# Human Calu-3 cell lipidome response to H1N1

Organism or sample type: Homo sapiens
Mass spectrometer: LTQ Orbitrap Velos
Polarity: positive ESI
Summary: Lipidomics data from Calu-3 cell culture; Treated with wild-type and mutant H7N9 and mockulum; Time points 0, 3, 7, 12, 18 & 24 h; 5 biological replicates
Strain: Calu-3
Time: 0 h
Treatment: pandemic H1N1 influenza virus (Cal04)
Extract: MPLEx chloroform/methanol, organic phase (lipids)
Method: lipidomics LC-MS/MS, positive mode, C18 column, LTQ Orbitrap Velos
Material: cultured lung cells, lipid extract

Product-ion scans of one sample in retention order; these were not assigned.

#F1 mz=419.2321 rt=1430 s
M/Z & Abund \\
117.0134 & 20 \\
193.0619 & 15 \\
219.0333 & 5 \\
221.0593 & 44 \\
297.1337 & 100 \\

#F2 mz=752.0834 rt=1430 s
M/Z & Abund \\
115.0739 & 48 \\
125.0581 & 5 \\
133.0843 & 7 \\
143.0683 & 100 \\
171.0627 & 23 \\
184.0706 & 15 \\
647.0426 & 6 \\

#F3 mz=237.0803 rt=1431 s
M/Z & Abund \\
116.9666 & 78 \\
134.9769 & 10 \\
195.0335 & 100 \\
237.0805 & 7 \\

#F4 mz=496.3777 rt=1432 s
M/Z & Abund \\
104.1059 & 100 \\
133.0844 & 9 \\
184.0710 & 25 \\

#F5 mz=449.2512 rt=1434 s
M/Z & Abund \\
243.0326 & 38 \\
388.6841 & 9 \\
389.3533 & 7 \\
390.8748 & 8 \\
393.1476 & 100 \\
399.4471 & 9 \\
417.2209 & 10 \\
431.2553 & 50 \\
432.3019 & 17 \\

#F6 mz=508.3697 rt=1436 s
M/Z & Abund \\
333.2184 & 7 \\
367.4058 & 100 \\
421.2484 & 65 \\
423.0602 & 19 \\
445.0359 & 9 \\
446.2392 & 7 \\
447.3652 & 16 \\
449.6906 & 14 \\
451.2150 & 9 \\
452.1813 & 7 \\
463.8063 & 8 \\
472.4613 & 7 \\
473.3680 & 10 \\
476.5806 & 7 \\
477.7197 & 8 \\
490.4515 & 96 \\
491.3308 & 39 \\
492.2103 & 7 \\

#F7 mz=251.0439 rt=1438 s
M/Z & Abund \\
117.0802 & 13 \\
149.0492 & 4 \\
163.2021 & 12 \\
174.9874 & 50 \\
187.0703 & 7 \\
191.1720 & 5 \\
196.1034 & 5 \\
205.1326 & 12 \\
209.1173 & 15 \\
215.1819 & 23 \\
233.2422 & 100 \\

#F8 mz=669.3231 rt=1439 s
M/Z & Abund \\
181.0236 & 18 \\
245.0904 & 8 \\
283.1057 & 13 \\
313.1158 & 28 \\
369.1779 & 100 \\
501.1362 & 4 \\
557.1984 & 52 \\
613.2602 & 94 \\
669.3218 & 39 \\

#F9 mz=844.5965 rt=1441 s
M/Z & Abund \\
466.2811 & 5 \\
564.1748 & 5 \\
659.6753 & 100 \\
661.6837 & 5 \\
757.5350 & 11 \\
759.5293 & 5 \\
784.5508 & 7 \\
800.2432 & 6 \\
802.2946 & 4 \\
808.7012 & 6 \\
826.5126 & 9 \\
827.7615 & 8 \\

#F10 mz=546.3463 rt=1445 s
M/Z & Abund \\
104.1058 & 50 \\
146.9797 & 10 \\
341.3005 & 5 \\
487.2724 & 100 \\
546.3444 & 8 \\

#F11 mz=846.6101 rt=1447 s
M/Z & Abund \\
562.2361 & 5 \\
661.6506 & 100 \\
759.6375 & 12 \\
761.7788 & 5 \\
787.5817 & 6 \\
788.4067 & 6 \\
814.6759 & 6 \\
828.7616 & 18 \\
829.7352 & 7 \\

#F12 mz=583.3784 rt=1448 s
M/Z & Abund \\
219.1714 & 100 \\
394.0842 & 4 \\
395.0863 & 5 \\
527.1790 & 16 \\

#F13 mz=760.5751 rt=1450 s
M/Z & Abund \\
183.9761 & 100 \\
283.0418 & 5 \\
431.1421 & 4 \\
504.2840 & 4 \\
505.1709 & 8 \\
547.4604 & 8 \\
575.6119 & 14 \\
606.6960 & 6 \\
675.3140 & 15 \\
677.4094 & 8 \\
700.1763 & 5 \\
716.3329 & 4 \\
742.6096 & 9 \\
743.5359 & 14 \\

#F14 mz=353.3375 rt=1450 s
M/Z & Abund \\
95.0844 & 43 \\
97.1001 & 37 \\
107.0843 & 8 \\
109.0999 & 100 \\
111.1156 & 37 \\
121.0997 & 12 \\
123.1153 & 71 \\
125.1309 & 9 \\
127.1103 & 12 \\
135.1151 & 16 \\
137.1307 & 39 \\
149.1306 & 26 \\
151.1461 & 43 \\
163.1462 & 10 \\
165.1618 & 9 \\
177.1614 & 9 \\
191.1769 & 22 \\
193.1920 & 8 \\

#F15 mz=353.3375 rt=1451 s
M/Z & Abund \\
95.0711 & 22 \\
109.1349 & 54 \\
123.1161 & 48 \\
125.0634 & 19 \\
137.0879 & 36 \\
149.1812 & 16 \\
151.1283 & 77 \\
165.1142 & 40 \\
179.1755 & 31 \\
191.1219 & 50 \\
193.1147 & 79 \\
207.2068 & 15 \\
221.2505 & 17 \\
233.2378 & 22 \\
293.1411 & 18 \\
309.3399 & 26 \\
317.3131 & 64 \\
335.2646 & 100 \\

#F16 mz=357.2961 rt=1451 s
M/Z & Abund \\
95.0843 & 6 \\
97.1002 & 2 \\
101.0585 & 9 \\
109.0997 & 5 \\
115.0375 & 13 \\
123.1154 & 3 \\
137.1306 & 2 \\
167.0832 & 2 \\
227.9226 & 4 \\
239.2334 & 5 \\
255.1333 & 2 \\
267.9644 & 10 \\
287.0027 & 5 \\
296.2909 & 7 \\
301.1188 & 2 \\
316.8539 & 31 \\
326.8487 & 8 \\
357.2955 & 100 \\

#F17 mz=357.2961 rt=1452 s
M/Z & Abund \\
113.1424 & 12 \\
115.0121 & 48 \\
133.0680 & 21 \\
227.1848 & 31 \\
228.1833 & 7 \\
239.1903 & 6 \\
245.1588 & 100 \\
255.2697 & 5 \\
282.2369 & 5 \\
296.3662 & 25 \\
297.1956 & 6 \\
301.1787 & 12 \\
309.2954 & 18 \\
313.1070 & 6 \\
321.1734 & 6 \\
329.3012 & 5 \\
339.1040 & 64 \\
340.0693 & 17 \\

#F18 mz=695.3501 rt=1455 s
M/Z & Abund \\
183.9684 & 16 \\
295.1219 & 13 \\
341.0432 & 10 \\
399.9351 & 11 \\
457.0117 & 9 \\
473.5322 & 9 \\
521.5526 & 13 \\
595.2736 & 9 \\
597.4938 & 25 \\
610.1972 & 46 \\
619.6780 & 15 \\
635.3869 & 100 \\
637.4137 & 18 \\
652.5423 & 16 \\
660.4581 & 17 \\
663.5803 & 11 \\
677.2473 & 55 \\
678.3393 & 35 \\

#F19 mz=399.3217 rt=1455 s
M/Z & Abund \\
95.0844 & 9 \\
97.0637 & 69 \\
109.0635 & 82 \\
109.0999 & 14 \\
111.0428 & 14 \\
123.0791 & 9 \\
127.1102 & 13 \\
129.0531 & 9 \\
135.1154 & 10 \\
143.0085 & 9 \\
199.0703 & 49 \\
269.1862 & 9 \\
271.2023 & 13 \\
299.1580 & 9 \\
309.2746 & 20 \\
310.2791 & 10 \\
381.3103 & 41 \\
399.3275 & 100 \\

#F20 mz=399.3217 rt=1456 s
M/Z & Abund \\
199.0290 & 12 \\
255.1921 & 30 \\
269.2532 & 9 \\
271.2288 & 9 \\
273.2651 & 8 \\
299.1667 & 100 \\
339.2552 & 6 \\
363.3657 & 7 \\
381.3471 & 69 \\

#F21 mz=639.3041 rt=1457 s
M/Z & Abund \\
147.1149 & 9 \\
148.1181 & 6 \\
239.0434 & 6 \\
337.0190 & 24 \\
338.0221 & 26 \\
339.0240 & 20 \\
393.0807 & 18 \\
394.0843 & 34 \\
395.0860 & 32 \\
470.1140 & 11 \\
471.1168 & 15 \\
525.1705 & 4 \\
526.1754 & 33 \\
527.1782 & 70 \\
582.2378 & 21 \\
583.2400 & 100 \\
639.3052 & 5 \\

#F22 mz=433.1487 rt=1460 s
M/Z & Abund \\
98.9830 & 100 \\
208.9502 & 27 \\
210.9471 & 34 \\
212.9441 & 5 \\
320.9148 & 7 \\
322.9116 & 6 \\
377.0871 & 5 \\
433.1479 & 19 \\

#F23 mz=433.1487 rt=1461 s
M/Z & Abund \\
208.9459 & 8 \\
210.9784 & 8 \\
318.9312 & 12 \\
320.8886 & 100 \\
322.8950 & 79 \\
377.0416 & 72 \\
415.3139 & 5 \\

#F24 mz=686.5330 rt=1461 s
M/Z & Abund \\
97.1000 & 8 \\
117.0895 & 11 \\
133.0842 & 100 \\
149.0435 & 4 \\
177.1097 & 23 \\
184.0702 & 6 \\
341.0133 & 5 \\
343.0121 & 5 \\
357.0607 & 4 \\
359.0240 & 5 \\
360.0265 & 4 \\
361.0205 & 6 \\

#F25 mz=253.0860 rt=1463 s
M/Z & Abund \\
95.0845 & 6 \\
108.9252 & 38 \\
109.1001 & 10 \\
116.9666 & 32 \\
123.1154 & 6 \\
126.9354 & 12 \\
132.9613 & 22 \\
150.9536 & 20 \\
168.9817 & 100 \\
193.0000 & 20 \\
195.0332 & 37 \\
197.1174 & 7 \\
211.0276 & 13 \\
229.9202 & 43 \\
235.1282 & 11 \\
235.1641 & 7 \\
235.2016 & 9 \\
239.9151 & 11 \\

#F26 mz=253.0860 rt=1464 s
M/Z & Abund \\
123.1543 & 4 \\
150.9962 & 8 \\
169.0152 & 8 \\
175.0267 & 5 \\
176.9786 & 5 \\
183.2128 & 6 \\
193.0360 & 40 \\
194.9579 & 100 \\
197.0766 & 4 \\
207.2005 & 14 \\
211.0114 & 73 \\
217.1179 & 31 \\
225.1005 & 7 \\
235.1184 & 86 \\

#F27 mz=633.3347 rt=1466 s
M/Z & Abund \\
321.2160 & 22 \\
342.2791 & 15 \\
433.1548 & 42 \\
439.2918 & 17 \\
501.2328 & 16 \\
548.2452 & 43 \\
549.3563 & 23 \\
559.4229 & 43 \\
570.2679 & 23 \\
573.3494 & 55 \\
574.4186 & 16 \\
575.3961 & 32 \\
577.3328 & 27 \\
584.8913 & 15 \\
588.4661 & 20 \\
589.4005 & 23 \\
615.3740 & 100 \\
616.4182 & 42 \\

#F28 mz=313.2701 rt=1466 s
M/Z & Abund \\
95.0845 & 11 \\
97.1001 & 4 \\
103.0742 & 2 \\
109.0999 & 8 \\
111.0428 & 1 \\
111.1156 & 1 \\
117.0896 & 1 \\
123.1154 & 5 \\
125.1308 & 1 \\
129.0532 & 1 \\
137.1308 & 2 \\
151.1464 & 1 \\
165.1622 & 1 \\
183.0993 & 1 \\
221.2242 & 1 \\
239.2337 & 5 \\
257.2443 & 13 \\
313.2701 & 100 \\

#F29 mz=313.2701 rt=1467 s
M/Z & Abund \\
81.0512 & 15 \\
91.0340 & 6 \\
111.0995 & 6 \\
137.0858 & 16 \\
149.0781 & 8 \\
151.1602 & 7 \\
183.1297 & 10 \\
200.1951 & 7 \\
201.1335 & 8 \\
205.0222 & 31 \\
221.2394 & 12 \\
239.1589 & 89 \\
254.9962 & 6 \\
257.2152 & 100 \\
267.2679 & 18 \\
281.2867 & 57 \\
295.1613 & 28 \\
296.1555 & 10 \\

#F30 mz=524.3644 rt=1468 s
M/Z & Abund \\
104.1059 & 49 \\
184.0710 & 100 \\
506.3542 & 9 \\
524.3640 & 19 \\

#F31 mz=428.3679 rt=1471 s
M/Z & Abund \\
208.8915 & 6 \\
267.2583 & 13 \\
270.2300 & 18 \\
309.1979 & 27 \\
318.8611 & 76 \\
341.1113 & 5 \\
368.1717 & 4 \\
369.2940 & 100 \\
410.3117 & 15 \\
411.3470 & 6 \\
428.3638 & 85 \\

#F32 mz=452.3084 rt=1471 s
M/Z & Abund \\
280.2964 & 100 \\
298.3065 & 38 \\
378.2717 & 10 \\
434.2972 & 15 \\
452.3075 & 14 \\

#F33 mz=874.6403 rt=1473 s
M/Z & Abund \\
590.2188 & 5 \\
689.7859 & 100 \\
787.5474 & 34 \\
789.4445 & 10 \\
813.4966 & 5 \\
814.3624 & 6 \\
815.6577 & 5 \\
830.8156 & 4 \\
856.3376 & 9 \\
857.0417 & 9 \\
857.7177 & 12 \\

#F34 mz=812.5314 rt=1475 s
M/Z & Abund \\
207.9207 & 87 \\
454.3257 & 5 \\
605.5409 & 77 \\
627.4966 & 62 \\
701.3788 & 5 \\
714.6831 & 45 \\
725.5625 & 100 \\
752.1321 & 4 \\
794.3872 & 4 \\
795.5211 & 10 \\

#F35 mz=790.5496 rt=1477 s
M/Z & Abund \\
605.6937 & 100 \\
703.5286 & 8 \\
731.3907 & 11 \\
772.5536 & 6 \\
773.7213 & 5 \\

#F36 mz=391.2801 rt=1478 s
M/Z & Abund \\
71.0761 & 7 \\
113.0629 & 29 \\
148.9681 & 84 \\
166.9677 & 16 \\
177.0322 & 4 \\
195.0907 & 15 \\
250.9972 & 48 \\
260.9712 & 24 \\
279.1218 & 100 \\
285.3413 & 4 \\
373.3624 & 6 \\

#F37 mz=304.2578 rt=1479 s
M/Z & Abund \\
180.0345 & 7 \\
195.9697 & 5 \\
216.1489 & 15 \\
231.1107 & 12 \\
232.2899 & 7 \\
240.0897 & 13 \\
243.9397 & 31 \\
244.9265 & 4 \\
246.2913 & 11 \\
258.2420 & 20 \\
269.8554 & 5 \\
275.0133 & 4 \\
286.0383 & 67 \\
287.1134 & 100 \\
290.2545 & 13 \\

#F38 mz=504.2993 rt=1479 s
M/Z & Abund \\
120.9646 & 12 \\
195.0002 & 12 \\
341.3007 & 40 \\
381.2923 & 6 \\
443.2470 & 16 \\
461.2577 & 100 \\

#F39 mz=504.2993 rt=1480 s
M/Z & Abund \\
443.2776 & 100 \\
461.2833 & 82 \\
486.3313 & 22 \\
487.3355 & 8 \\

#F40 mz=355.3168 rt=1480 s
M/Z & Abund \\
95.0843 & 5 \\
97.1004 & 6 \\
103.0741 & 42 \\
104.0775 & 17 \\
109.0999 & 48 \\
111.1158 & 4 \\
123.1151 & 5 \\
199.0705 & 12 \\
266.9955 & 20 \\
285.0060 & 100 \\
286.0062 & 7 \\
295.1909 & 88 \\
296.1946 & 6 \\
313.2010 & 56 \\
314.2050 & 6 \\
320.2952 & 7 \\
332.9125 & 4 \\

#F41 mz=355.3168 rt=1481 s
M/Z & Abund \\
109.1283 & 78 \\
127.0787 & 73 \\
175.1576 & 6 \\
176.1956 & 5 \\
255.1471 & 8 \\
267.0435 & 13 \\
281.1739 & 5 \\
289.2823 & 5 \\
295.1714 & 54 \\
296.1409 & 7 \\
299.1905 & 10 \\
313.2829 & 6 \\
337.2560 & 100 \\
338.2865 & 31 \\

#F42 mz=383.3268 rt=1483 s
M/Z & Abund \\
127.1217 & 7 \\
189.1604 & 6 \\
229.2122 & 4 \\
243.1498 & 8 \\
255.1362 & 8 \\
257.2131 & 4 \\
271.1493 & 6 \\
301.2019 & 11 \\
355.3040 & 13 \\
365.2887 & 100 \\

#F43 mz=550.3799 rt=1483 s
M/Z & Abund \\
104.1058 & 42 \\
184.0708 & 100 \\
532.3690 & 8 \\
550.3791 & 15 \\

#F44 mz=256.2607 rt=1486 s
M/Z & Abund \\
143.9968 & 6 \\
157.1548 & 4 \\
171.1670 & 7 \\
194.2331 & 9 \\
199.0302 & 13 \\
200.1973 & 10 \\
210.1925 & 6 \\
212.2481 & 17 \\
214.1906 & 14 \\
220.1826 & 11 \\
233.8405 & 12 \\
238.1646 & 100 \\

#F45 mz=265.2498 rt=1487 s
M/Z & Abund \\
95.0845 & 10 \\
97.0638 & 3 \\
97.1001 & 11 \\
107.0843 & 3 \\
109.0999 & 9 \\
111.0792 & 4 \\
111.1156 & 7 \\
121.0997 & 7 \\
123.1153 & 5 \\
135.1152 & 8 \\
149.1305 & 6 \\
163.1461 & 4 \\
177.1616 & 3 \\
222.9737 & 59 \\
223.9751 & 47 \\
224.9763 & 5 \\
247.2388 & 19 \\
265.2487 & 100 \\

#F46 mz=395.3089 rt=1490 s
M/Z & Abund \\
335.2869 & 3 \\
339.2609 & 3 \\
353.2686 & 6 \\
354.1532 & 74 \\
359.1400 & 4 \\
377.2142 & 33 \\
378.1879 & 12 \\
395.3042 & 100 \\

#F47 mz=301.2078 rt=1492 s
M/Z & Abund \\
163.0999 & 4 \\
184.0254 & 4 \\
193.1142 & 7 \\
195.1754 & 6 \\
196.1947 & 7 \\
205.0399 & 7 \\
215.9853 & 6 \\
222.0400 & 6 \\
240.2711 & 35 \\
245.2668 & 4 \\
255.1383 & 23 \\
259.2951 & 5 \\
269.1091 & 12 \\
283.1218 & 81 \\
284.1794 & 16 \\
292.2790 & 7 \\
298.2750 & 5 \\
301.2099 & 100 \\

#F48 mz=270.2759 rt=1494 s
M/Z & Abund \\
131.0924 & 5 \\
150.0665 & 5 \\
158.1346 & 16 \\
173.0413 & 7 \\
185.0692 & 10 \\
206.9827 & 5 \\
210.1146 & 21 \\
212.1944 & 4 \\
228.0208 & 4 \\
229.2472 & 5 \\
235.1017 & 4 \\
252.1106 & 100 \\
253.0876 & 50 \\
254.1102 & 5 \\

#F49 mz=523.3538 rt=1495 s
M/Z & Abund \\
267.0302 & 7 \\
463.2419 & 100 \\
464.2373 & 15 \\
465.2754 & 6 \\
505.2005 & 44 \\
506.2813 & 14 \\

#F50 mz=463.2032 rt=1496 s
M/Z & Abund \\
207.9724 & 4 \\
208.9812 & 5 \\
223.9752 & 23 \\
224.9759 & 100 \\
461.1869 & 6 \\
463.2066 & 11 \\

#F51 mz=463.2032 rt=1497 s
M/Z & Abund \\
257.0191 & 6 \\
405.2062 & 12 \\
407.2115 & 7 \\
427.2424 & 8 \\
431.2329 & 5 \\
443.1616 & 7 \\
444.4446 & 6 \\
445.3265 & 44 \\
446.1671 & 18 \\
459.2249 & 8 \\
460.2330 & 24 \\
461.2168 & 100 \\

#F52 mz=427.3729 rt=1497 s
M/Z & Abund \\
101.0586 & 44 \\
111.0428 & 100 \\
129.0530 & 65 \\
147.0629 & 5 \\
269.2071 & 11 \\
273.0253 & 5 \\
324.3230 & 10 \\

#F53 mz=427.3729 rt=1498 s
M/Z & Abund \\
128.9192 & 13 \\
269.1263 & 100 \\
287.2382 & 31 \\
369.2570 & 15 \\
409.2807 & 8 \\
410.3138 & 6 \\

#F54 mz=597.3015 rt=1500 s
M/Z & Abund \\
219.1405 & 15 \\
311.3358 & 11 \\
340.2586 & 21 \\
341.1410 & 18 \\
342.1013 & 8 \\
387.2814 & 32 \\
391.3372 & 9 \\
455.1313 & 100 \\
456.9238 & 9 \\
512.1580 & 15 \\
537.5009 & 10 \\
539.4525 & 19 \\
541.3525 & 23 \\
561.4062 & 15 \\
570.2990 & 10 \\
578.7013 & 23 \\
579.4409 & 67 \\
580.3553 & 26 \\

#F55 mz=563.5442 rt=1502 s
M/Z & Abund \\
90.1050 & 29 \\
97.1000 & 37 \\
100.1110 & 29 \\
106.8697 & 25 \\
184.0703 & 65 \\
204.1468 & 26 \\
232.9379 & 25 \\
244.9459 & 28 \\
245.2272 & 23 \\
269.0442 & 64 \\
433.6602 & 26 \\
451.0832 & 40 \\
507.1426 & 100 \\
508.1443 & 46 \\

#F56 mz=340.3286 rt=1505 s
M/Z & Abund \\
123.1500 & 9 \\
183.1131 & 16 \\
184.1453 & 11 \\
186.2116 & 9 \\
213.1296 & 9 \\
228.9917 & 12 \\
241.2581 & 26 \\
262.2652 & 14 \\
280.2232 & 38 \\
282.2495 & 9 \\
284.3377 & 18 \\
294.3105 & 11 \\
295.2139 & 9 \\
298.1396 & 42 \\
298.9515 & 12 \\
304.2901 & 14 \\
312.1880 & 11 \\
323.2620 & 100 \\

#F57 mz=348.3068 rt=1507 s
M/Z & Abund \\
113.0586 & 39 \\
136.0600 & 87 \\
154.1177 & 38 \\
261.0356 & 50 \\
305.0244 & 100 \\

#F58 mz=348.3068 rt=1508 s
M/Z & Abund \\
113.1259 & 10 \\
133.0441 & 17 \\
151.1620 & 39 \\
152.1673 & 17 \\
169.1130 & 10 \\
208.2299 & 10 \\
217.0952 & 19 \\
230.0164 & 13 \\
277.1450 & 17 \\
286.2504 & 17 \\
288.2187 & 14 \\
300.1096 & 15 \\
302.1770 & 10 \\
304.2649 & 30 \\
312.3613 & 12 \\
330.2532 & 100 \\
331.2998 & 68 \\
339.7538 & 11 \\

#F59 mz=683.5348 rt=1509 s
M/Z & Abund \\
301.2658 & 8 \\
409.1506 & 9 \\
426.2428 & 9 \\
427.1995 & 20 \\
429.1951 & 18 \\
456.7461 & 8 \\
494.3244 & 7 \\
563.4689 & 14 \\
564.1588 & 10 \\
571.2917 & 10 \\
623.4581 & 15 \\
625.4200 & 13 \\
627.3521 & 100 \\
638.4826 & 73 \\
642.3426 & 9 \\
647.5468 & 51 \\
665.5006 & 30 \\
666.4836 & 16 \\

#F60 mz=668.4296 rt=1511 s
M/Z & Abund \\
311.3064 & 20 \\
335.2376 & 15 \\
338.0557 & 14 \\
412.2370 & 22 \\
483.4002 & 14 \\
540.1934 & 12 \\
552.2791 & 17 \\
570.3414 & 13 \\
608.5017 & 19 \\
609.5340 & 34 \\
613.4294 & 13 \\
623.0802 & 13 \\
631.5704 & 13 \\
637.3268 & 27 \\
640.3170 & 13 \\
650.4648 & 100 \\
651.5282 & 37 \\
660.0179 & 29 \\
